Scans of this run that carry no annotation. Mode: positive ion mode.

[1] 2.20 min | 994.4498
292.2994	3
310.3066	4
321.0366	2
377.0901	15
433.1540	27
446.3030	5
464.3143	82
486.2950	2
488.2335	2
489.2164	100
506.2427	42
531.2756	4
531.3013	1
580.3768	12
865.3076	13
921.3710	15
977.4343	10
994.4538	62

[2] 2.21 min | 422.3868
89.0625	2
127.1141	3
133.0825	3
149.0217	4
195.1214	13
239.1521	4
255.2356	3
306.2794	5
315.0015	2
362.2149	7
363.2400	6
377.3288	9
387.2771	3
387.2944	4
387.3077	3
405.1850	2
405.3651	3
422.3838	100

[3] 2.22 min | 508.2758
86.0973	2
104.1069	15
125.0010	3
167.9779	7
184.0721	10
321.0326	3
322.0334	6
323.0327	5
367.2857	18
377.0937	3
378.0940	11
379.0977	19
434.1616	5
435.1597	16
447.2199	47
490.2193	2
491.2206	45
508.2757	100

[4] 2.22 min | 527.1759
133.0864	1
224.0564	1
279.1180	2
322.0440	1
327.2016	2
328.2078	2
335.1699	1
336.1654	1
398.0685	3
454.1296	4
457.1503	8
471.1169	4
508.5766	1
509.1815	3
509.2109	2
510.1871	44
510.4243	2
527.1704	100

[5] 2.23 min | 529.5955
59.0664	4
86.0937	10
104.1100	8
104.1152	9
113.0975	14
341.2997	13
361.0858	31
417.1560	7
417.1713	32
469.2581	19
469.2803	7
470.2396	26
470.2666	100
470.2841	95
471.2789	27
471.3069	30
511.2757	31
512.1892	16

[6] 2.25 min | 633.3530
102.1270	6
103.0862	4
261.0417	2
355.2803	8
377.1241	4
377.1990	5
531.2781	4
573.3476	18
573.4153	100
591.4289	4

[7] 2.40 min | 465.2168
197.0729	5
220.1241	32
223.1490	20
225.0652	6
235.1479	98
237.1637	12
281.1074	8
292.2992	13
293.3038	58
301.1477	6
310.3141	9
311.3164	32
313.1352	6
331.1476	100
391.2842	11
405.2101	7
447.3036	33
447.3312	4

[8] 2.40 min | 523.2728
59.0625	11
184.0728	2
223.1532	1
235.1427	2
313.1327	1
327.2066	1
331.1475	2
382.3139	1
403.2096	8
463.2207	2
463.2629	1
463.3176	1
479.2379	1
491.3337	1
505.3458	2
521.6003	1
521.6366	1
523.2747	100

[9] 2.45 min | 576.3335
119.0847	20
133.0632	4
149.0210	1
205.0849	1
206.0865	1
235.1460	2
243.1018	2
263.1259	7
279.1208	1
279.1617	2
280.1631	3
281.1596	2
307.1183	3
397.2019	9
411.1825	5
531.2716	77
546.3561	1
576.3305	100

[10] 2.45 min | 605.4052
74.0971	1
301.1411	12
322.2159	1
327.2265	24
488.2803	3
545.2449	1
546.3476	1
547.3521	6
561.2459	1
605.3994	100

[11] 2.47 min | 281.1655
57.0704	1
65.0384	2
94.0381	1
121.0286	3
122.0307	2
123.0351	2
149.0229	60
150.0261	84
151.0271	100
158.9959	1
197.0993	1
203.0485	1
205.0819	3
206.0891	10
207.0934	19
239.1487	1
263.2414	2
281.1654	27

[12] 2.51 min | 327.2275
59.0618	1
62.0609	1
98.9850	6
152.0665	2
153.0700	2
171.0893	1
174.9919	5
215.0223	2
228.0914	2
233.0308	1
233.0470	1
251.0010	6
251.0430	2
282.2756	3
309.2079	1
310.2816	2
310.3203	1
327.2277	100

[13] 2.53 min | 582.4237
104.1071	2
184.0726	8
506.3671	6
524.3721	100
526.1865	2
582.4291	19

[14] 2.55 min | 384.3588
59.0623	100
81.0727	6
88.1139	9
109.1028	5
157.0978	4
163.1458	3
233.2199	3
288.9263	4
301.1436	5
302.1450	62
324.2212	4
331.2895	4
331.2973	9
349.3103	32
366.3287	8
367.2581	6
367.2721	4
367.3253	22

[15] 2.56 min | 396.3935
70.0670	7
88.1136	1
98.0983	1
183.0667	1
239.2326	1
295.1917	3
295.2039	1
308.2952	8
310.3062	10
310.3297	1
336.1873	4
336.2214	1
339.3340	3
339.3469	3
353.3525	31
378.3536	1
379.3661	3
396.3930	100

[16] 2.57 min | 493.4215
57.0735	1
59.0631	11
86.0995	1
102.1262	1
215.1301	3
321.0413	5
373.2401	1
377.0929	4
433.1505	5
433.1652	2
433.2636	4
458.1796	1
493.4190	100

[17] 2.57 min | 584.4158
163.1102	2
203.1422	3
204.1469	1
219.1738	100
220.1770	75
371.2245	1
511.3018	2
526.2994	1
567.3670	3
567.4464	1

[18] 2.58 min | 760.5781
184.0722	13
482.3250	2
496.3446	1
606.5450	2
659.2843	14
716.2495	1
760.5842	100

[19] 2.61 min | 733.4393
59.0625	2
97.0769	5
184.0697	1
660.2678	1
660.3011	1
733.4427	100

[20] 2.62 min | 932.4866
279.1570	2
525.1764	1
581.2445	9
637.3065	100
654.3318	57
932.4873	14

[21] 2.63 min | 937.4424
301.1399	34
659.2864	83
937.4404	100

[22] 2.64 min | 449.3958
59.0616	34
59.0828	1
123.1133	1
171.1429	2
231.0607	4
368.3490	2
431.1812	1
431.3372	5
449.3967	100

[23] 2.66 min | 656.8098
337.0241	2
338.0261	2
393.0813	1
394.0903	2
525.1715	4
526.1811	4
527.1840	10
581.2437	19
582.2485	10
583.2479	39
584.2459	3
637.3042	58
638.3090	5
639.3109	100
640.3163	11
648.3005	3
654.3362	9
656.8089	23

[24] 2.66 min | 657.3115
525.1794	2
526.1829	2
527.1852	4
528.1907	4
581.2456	6
582.2458	5
583.2493	13
584.2504	28
637.3019	22
638.3080	18
639.3098	8
640.3152	100
648.7938	1
654.3302	4
655.3366	4

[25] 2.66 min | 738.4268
102.0906	2
102.1281	19
525.1769	1
581.2466	6
637.3082	21
659.2902	1
736.0789	1
738.4219	100

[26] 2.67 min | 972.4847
525.1796	2
581.2446	13
637.3063	100
638.3111	9
654.3338	36
655.3375	3
972.4846	34

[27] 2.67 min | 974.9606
525.1796	1
581.2429	10
637.3053	100
638.3107	12
639.3113	5
640.3066	2
654.3282	27
655.3314	3
659.2883	69
660.2928	6
966.4382	5
966.9553	1
974.9629	95

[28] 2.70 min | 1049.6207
413.2655	19
413.3210	100
659.2854	19
675.2452	2
929.5329	1
947.5287	1
989.5064	3
989.5999	3

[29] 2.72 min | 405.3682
59.0626	42
59.0892	1
93.0684	3
347.2267	16
347.2355	3
388.2008	6
388.3446	3
405.3715	100

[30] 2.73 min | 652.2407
279.1607	1
501.3013	3
581.2538	2
592.4771	2
633.2795	2
635.2905	100
635.4124	2
643.3191	2

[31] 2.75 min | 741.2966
102.1275	2
103.0933	1
104.1031	1
309.2746	2
310.2861	3
553.2626	3
626.5308	2
640.3155	1
655.3098	1
659.2859	67
679.1724	1
697.4533	1
724.5099	1
741.2886	100

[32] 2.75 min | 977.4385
341.1121	5
341.2508	8
341.2751	4
369.2884	6
553.2426	5
659.2896	100
659.3481	3
660.3124	17
915.3140	2
915.4933	6
917.2442	8
917.3392	6
917.3947	7
917.5102	6
933.3169	4
933.4182	6
959.4571	2
977.4377	80

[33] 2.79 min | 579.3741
119.0848	1
301.1408	100
533.2820	1
534.2838	6
579.3746	12

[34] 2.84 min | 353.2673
59.0635	1
69.0721	1
74.0977	6
75.1003	2
95.0830	1
109.0993	1
121.0998	1
123.1167	1
137.1315	1
149.1351	1
151.1490	1
191.1795	1
308.2948	47
321.2756	1
335.2933	2
335.3268	1
336.3270	13
353.2663	100

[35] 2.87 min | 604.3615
74.0972	17
81.0713	2
88.1126	3
119.0829	2
119.0888	2
313.2722	2
325.2672	16
325.2802	2
325.2868	2
326.2691	15
326.2851	9
397.1901	3
441.3203	10
531.2602	3
531.2835	6
546.3400	4
566.2798	2
604.3585	100

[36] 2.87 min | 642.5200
89.0600	1
111.0899	1
133.0870	2
177.1109	1
256.2670	1
265.1711	1
299.2956	1
343.3353	1
364.3317	1
364.3491	1
402.3240	1
415.2432	1
465.2146	1
522.3835	5
584.2308	1
625.2737	2
625.4873	16
642.5119	100

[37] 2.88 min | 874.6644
339.2974	1
352.2829	2
575.4992	7
577.5208	6
601.5107	4
601.5325	2
687.6250	1
689.6412	100

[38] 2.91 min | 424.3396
133.0976	11
147.1149	6
175.1520	10
191.1731	6
217.1951	12
239.1519	19
297.2557	16
308.2924	95
315.2643	21
315.2766	10
323.2320	20
336.3228	13
339.0080	9
353.3449	10
353.3603	12
379.3703	10
407.3200	100
407.3493	12

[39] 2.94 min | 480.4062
58.0666	1
85.0303	3
88.1124	2
104.1074	1
135.1147	1
167.9935	5
174.1329	1
297.0830	1
308.2995	2
308.3354	1
339.2871	15
427.3471	1
439.3151	1
445.3588	2
462.2404	1
462.2814	3
463.3647	4
480.4040	100

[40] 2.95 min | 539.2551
104.1042	1
107.0493	3
125.0988	1
131.0839	2
141.0728	1
144.0570	1
145.0643	1
159.0803	15
175.0146	4
184.0717	5
185.0740	2
231.0763	5
253.1225	2
466.3293	1
483.1946	10
521.3887	6
537.6881	1
539.2508	100

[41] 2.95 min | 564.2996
161.9641	3
309.2834	2
443.2225	57
444.2224	2
461.2216	1
461.2392	6
503.1903	2
504.2735	100
505.2758	1
547.3218	2
564.2996	52

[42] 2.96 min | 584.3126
117.0667	2
131.0818	2
145.0670	2
159.0808	13
175.0147	3
220.1709	2
231.0724	4
231.0786	2
253.1191	4
301.1293	2
371.2225	3
483.2002	8
510.2898	2
526.2629	4
539.2195	2
539.2586	66
549.4420	2
584.3110	100

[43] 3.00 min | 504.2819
88.1114	2
161.9608	2
174.1289	1
309.2788	1
313.2787	1
387.1957	1
391.2862	1
443.2215	27
444.2673	1
461.2369	3
461.2610	1
486.3258	1
486.3754	1
487.2604	1
487.2844	2
487.3471	1
504.2806	100

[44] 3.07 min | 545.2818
144.9436	1
165.0303	3
183.0410	12
229.0012	25
361.0915	1
379.1082	10
435.1696	100
543.5504	1
545.2786	57

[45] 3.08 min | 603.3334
59.0635	4
166.0160	1
183.0422	1
184.0754	1
229.0021	1
325.2337	1
325.2779	1
435.1733	11
439.1965	1
481.2233	1
483.1842	1
542.1714	1
543.2098	1
545.2548	1
545.2783	3
585.4187	1
601.4336	1
603.3359	100

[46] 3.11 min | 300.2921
69.0702	4
83.0858	4
95.0857	3
111.0790	3
121.1000	5
135.1157	7
149.1304	6
153.1266	4
163.1452	5
167.1424	4
177.1612	4
191.1776	4
227.1978	3
247.2412	25
265.2516	40
283.1817	14
283.2626	100
300.2899	14

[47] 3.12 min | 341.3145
59.0627	79
85.0665	10
152.0616	9
165.0669	8
167.0855	7
215.0256	5
229.0383	9
229.0497	5
239.2353	6
240.1608	5
241.1044	5
247.0524	6
296.2888	9
299.1563	5
301.1414	73
323.2247	84
324.3231	13
341.3098	100

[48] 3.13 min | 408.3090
149.0222	100
167.0334	18
195.1195	6
221.1736	32
248.1698	4
250.1784	37
261.1432	5
266.1687	12
279.1572	14
307.2504	7
362.2946	9
367.2889	7
373.3019	5
391.2844	85
391.3381	10
391.3680	5
406.2828	6
408.3066	88

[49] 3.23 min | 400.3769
71.0913	1
85.0272	1
88.1110	1
311.2958	15
323.2433	1
340.3591	39
359.2609	1
365.2919	1
365.3215	1
382.2518	1
382.3163	2
383.3021	2
383.3344	1
400.3758	100

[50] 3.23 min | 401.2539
59.0655	6
91.0563	6
175.1129	7
229.1573	6
240.2303	9
291.2699	6
311.2926	18
312.2954	34
323.2244	68
340.3517	8
341.3596	100
365.3256	14
383.2625	8
383.2796	7
383.3173	11
383.3338	27
384.3151	5
401.2496	34

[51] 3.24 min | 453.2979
57.0756	1
59.0654	2
127.0162	3
133.1003	3
165.0308	7
253.2500	2
271.2712	3
327.2905	100
327.3825	3
391.2665	4
393.3271	1
395.2730	1
417.3669	2
435.2851	48
435.3156	10
435.3672	2
436.4097	3

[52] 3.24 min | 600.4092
89.0590	1
133.0871	1
177.1125	1
180.1351	2
203.1372	1
204.1518	1
219.1732	31
220.1777	41
221.1801	23
222.1844	7
334.1463	3
415.2532	6
415.2819	1
425.3110	2
583.3782	3
583.4081	5
583.4713	1
600.4103	100

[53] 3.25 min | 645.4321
133.0897	1
301.0726	3
301.1409	100
367.2847	14
460.2866	1
585.3987	4

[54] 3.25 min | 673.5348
329.2430	100
367.2829	19
389.2654	6
613.5074	4
673.5376	81

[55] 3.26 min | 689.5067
345.2177	14
383.2616	2
405.2325	4
607.4863	2
615.4667	1
629.4773	100
647.4992	2
672.4901	2
689.5054	35

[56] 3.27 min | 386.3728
59.0625	73
109.1011	3
135.1225	3
313.1187	3
325.3345	11
326.2263	5
326.2480	3
327.0817	9
327.2123	7
333.3608	3
341.0883	5
351.2798	4
368.3380	6
369.1294	13
369.2948	2
369.3491	12
369.3905	4
386.3731	100

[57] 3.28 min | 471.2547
59.0641	1
310.2569	1
323.2163	2
327.2837	3
328.2912	20
329.2408	2
367.2857	2
411.3347	2
413.2627	14
427.1913	3
436.2802	2
436.3001	6
436.3866	2
453.2752	3
454.2253	1
454.2863	1
454.3129	2
471.2573	100

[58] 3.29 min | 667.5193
301.1388	1
309.2081	14
322.2452	1
323.2260	17
341.2449	1
383.2471	3
607.3412	1
607.3835	1
607.4974	18
649.4977	1
665.3685	1
667.5164	100

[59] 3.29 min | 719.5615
184.0677	1
301.1352	1
329.2453	8
392.3060	2
413.2676	29
441.2848	1
578.5070	1
578.5274	1
604.5426	15
621.4798	2
629.4851	1
659.2779	8
675.4709	2
675.4981	2
677.2842	3
719.5527	100

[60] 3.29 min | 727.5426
309.2077	8
323.2272	7
383.2508	6
443.2686	14
607.5001	12
667.5206	100
689.5084	1
727.5373	16

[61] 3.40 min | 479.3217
59.0623	7
88.0770	2
88.1125	100
89.1153	21
413.2714	2
420.3330	1
479.3203	24

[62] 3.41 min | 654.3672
353.1865	4
525.2064	2
581.2725	10
637.3303	100

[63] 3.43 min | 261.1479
98.9748	100
99.9784	21
128.9497	9
139.9966	42
141.0029	35
158.9936	14
159.0045	16
159.0300	42
159.9940	4
160.0364	42
201.0265	30
201.0535	12
201.0619	24
220.0051	8
220.0546	32
226.1414	31
244.1617	26
261.1506	29

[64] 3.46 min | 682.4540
59.0623	6
119.0845	7
133.0623	4
237.1639	6
264.2672	2
279.1267	2
307.1165	3
353.1873	6
397.1942	4
411.1832	3
441.1980	3
531.2642	13
545.2485	3
581.2653	4
581.2850	2
637.3441	75
665.3454	34
682.4546	100

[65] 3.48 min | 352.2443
59.0590	3
59.0631	3
74.0967	100
133.9012	1
149.0234	4
205.0938	5
279.0923	15
335.2741	5
335.3148	8
352.2494	57

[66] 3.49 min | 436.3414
57.0719	1
71.0872	2
113.1345	3
121.0301	1
149.0237	46
157.0860	1
167.0342	9
217.0442	1
261.0373	1
261.1481	3
279.1593	7
377.1282	2
391.2848	58
401.2486	1
419.2953	1
419.3837	1
436.3450	100

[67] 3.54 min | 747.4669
177.0927	16
178.0952	7
184.0685	7
276.1046	3
506.1930	57
527.3663	4
547.3248	3
562.2493	46
600.3112	8
606.5493	11
618.3144	100
627.5223	11
632.5530	11
649.5029	12
649.5274	13
674.3779	33
729.5138	4
730.4565	26

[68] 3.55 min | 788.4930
184.0728	30
352.2888	2
397.2957	5
398.2883	2
398.3063	2
398.3347	2
603.5378	100
654.3439	2
771.5245	2
786.1224	2

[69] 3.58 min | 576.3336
119.0837	23
133.0635	8
149.0247	4
205.0839	3
235.1546	6
243.1004	2
263.1260	3
279.1548	5
280.1635	7
281.1628	3
307.1151	2
397.1966	20
411.1695	4
531.2709	77
558.3264	2
559.3050	2
574.5134	2
576.3328	100

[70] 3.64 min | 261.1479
59.0625	8
98.9744	100
99.9781	16
99.9864	7
139.9969	9
140.0048	7
140.9605	9
141.0092	17
158.9942	15
159.0312	9
159.0386	9
159.9951	16
160.0335	9
201.0654	37
201.1087	7
243.2144	11
244.1938	15
261.1447	14

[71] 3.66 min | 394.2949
57.0707	5
88.1111	3
113.1283	3
116.1401	3
116.1504	5
149.0219	33
150.0274	42
151.0275	38
152.0281	25
168.0347	12
169.0337	18
195.1208	8
280.1538	4
282.1633	5
349.3432	5
377.3215	22
377.3488	4
394.2976	100

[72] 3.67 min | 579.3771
59.0620	2
184.0726	2
301.1407	100

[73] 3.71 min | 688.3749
105.0696	5
149.0214	14
150.0265	5
280.1661	10
391.2839	17
391.3050	5
392.2830	24
393.2947	22
413.2160	5
431.2186	15
503.3046	6
511.2492	8
549.2665	9
551.2869	49
653.4695	5
671.3420	37
671.3793	8
688.3707	100

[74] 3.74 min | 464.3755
74.0976	22
86.0947	1
124.9998	3
165.0897	2
181.0261	5
184.0704	2
292.2913	1
423.3214	14
429.1010	1
429.3300	1
429.3678	3
446.3029	1
447.1471	3
447.2888	44
447.3474	1
447.3725	1
447.3889	1
464.3802	100

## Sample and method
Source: Mus musculus
Material: sciatic nerve
Time: 24 weeks of age
Strain: C57BL/6
Treatment: high-fat diet
Data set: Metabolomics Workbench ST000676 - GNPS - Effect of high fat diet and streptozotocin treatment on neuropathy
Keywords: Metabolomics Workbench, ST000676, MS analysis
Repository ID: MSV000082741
